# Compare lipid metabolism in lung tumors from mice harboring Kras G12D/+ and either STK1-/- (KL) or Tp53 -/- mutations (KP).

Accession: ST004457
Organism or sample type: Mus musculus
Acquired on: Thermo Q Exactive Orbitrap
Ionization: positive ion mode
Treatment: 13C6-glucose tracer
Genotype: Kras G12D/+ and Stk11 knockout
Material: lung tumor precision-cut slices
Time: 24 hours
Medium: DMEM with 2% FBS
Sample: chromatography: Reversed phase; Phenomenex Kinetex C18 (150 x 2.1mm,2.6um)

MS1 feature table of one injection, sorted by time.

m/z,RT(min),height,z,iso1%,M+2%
837.729,15.39,6.9e5,1,67,-
659.652,15.39,1.0e6,1,47,-
874.717,15.40,1.9e6,-,-,-
661.599,15.40,1.9e6,1,37,65
1352.371,15.40,1.6e6,-,-,-
636.656,15.40,1.4e6,1,32,-
786.414,15.40,1.1e6,1,41,-
660.598,15.40,1.1e6,-,-,-
963.896,15.40,9.2e5,1,41,-
808.775,15.41,3.5e6,1,57,-
656.582,15.41,2.3e6,1,45,48
600.592,15.41,2.0e6,1,44,-
659.595,15.41,1.6e6,-,-,-
605.549,15.41,8.2e5,1,47,-
584.570,15.41,7.2e5,-,-,-
565.555,15.42,2.4e6,1,46,16
638.663,15.42,6.3e5,-,-,-
908.805,15.43,1.4e6,-,-,-
535.508,15.43,6.6e5,-,-,-
894.692,15.43,6.2e5,1,69,-
583.566,15.44,2.2e6,-,-,-
908.756,15.44,8.3e5,-,-,-
903.740,15.45,2.8e6,-,-,-
956.770,15.45,1.3e6,-,-,-
904.805,15.46,3.3e6,1,31,-
904.774,15.46,1.3e6,-,-,-
919.715,15.46,8.3e5,-,-,-
958.880,15.47,2.4e6,-,-,-
955.851,15.47,9.0e5,-,-,-
980.864,15.47,6.6e5,-,-,-
676.623,15.48,4.1e6,1,44,-
810.755,15.48,6.8e5,-,-,-
675.737,15.49,1.0e6,-,-,-
957.768,15.50,7.7e5,-,-,-
860.807,15.50,6.7e5,-,-,-
664.700,15.51,3.5e6,1,55,-
676.740,15.51,1.9e6,1,46,84
686.774,15.51,1.9e6,-,-,-
880.813,15.51,1.7e6,1,13,-
681.757,15.51,1.4e6,-,-,-
688.780,15.51,1.4e6,1,24,-
953.778,15.51,1.2e6,1,32,-
1534.414,15.51,7.4e5,1,61,-
668.713,15.52,6.4e6,1,51,100
672.727,15.52,5.4e6,1,38,56
666.707,15.52,4.8e6,1,54,-
660.686,15.52,4.1e6,1,39,65
682.760,15.52,2.8e6,1,45,85
912.797,15.53,9.4e5,-,-,-
655.670,15.53,4.7e6,-,-,-
680.754,15.53,2.4e6,-,-,-
674.642,15.53,1.6e6,1,59,-
889.752,15.53,9.8e5,-,-,-
687.777,15.53,6.8e5,-,-,-
887.745,15.54,5.1e6,-,-,-
756.613,15.54,9.5e5,1,54,60
903.719,15.54,9.2e5,-,-,-
760.626,15.54,8.1e5,-,-,-
696.686,15.54,7.4e5,-,-,-
537.524,15.55,3.7e6,1,45,-
603.534,15.55,1.8e6,-,-,-
952.777,15.55,1.6e6,-,-,-
761.630,15.55,1.4e6,1,56,72
897.730,15.56,3.1e6,1,68,27
575.503,15.56,2.5e6,-,-,-
865.765,15.56,1.9e6,1,70,-
1736.572,15.56,1.2e6,1,56,-
1741.521,15.56,6.9e5,1,76,-
759.623,15.57,9.6e5,-,-,-
919.826,15.57,8.6e5,-,-,-
609.524,15.57,8.0e5,-,-,-
1425.979,15.57,6.4e5,1,77,46
699.677,15.60,3.1e6,1,53,-
918.822,15.60,1.5e6,-,-,-
579.534,15.60,1.4e6,1,42,-
920.828,15.60,6.8e5,-,-,-
888.748,15.60,3.1e6,-,-,-
906.811,15.60,2.6e6,1,60,-
1735.568,15.60,1.0e6,-,-,-
1443.006,15.60,6.6e5,1,103,63
1740.523,15.60,6.3e5,-,-,-
678.675,15.61,2.2e6,1,53,32
957.861,15.61,8.4e5,-,-,-
685.607,15.62,2.0e6,1,60,101
576.506,15.62,1.1e6,1,17,-
604.538,15.62,8.0e5,-,-,-
682.597,15.63,2.6e6,1,52,34
689.621,15.63,1.6e6,1,34,-
626.608,15.64,8.3e5,1,39,-
813.684,15.65,5.0e6,1,50,-
760.585,15.65,3.0e6,-,-,-
816.703,15.65,1.7e6,-,-,-
811.668,15.65,1.6e6,-,-,-
703.574,15.65,1.6e6,1,37,-
810.600,15.65,1.5e6,1,47,-
707.541,15.65,1.2e6,-,-,-
718.574,15.65,9.4e5,1,50,-
736.576,15.65,8.4e5,-,-,-
737.579,15.65,8.4e5,-,-,-
748.527,15.65,8.0e5,1,45,-
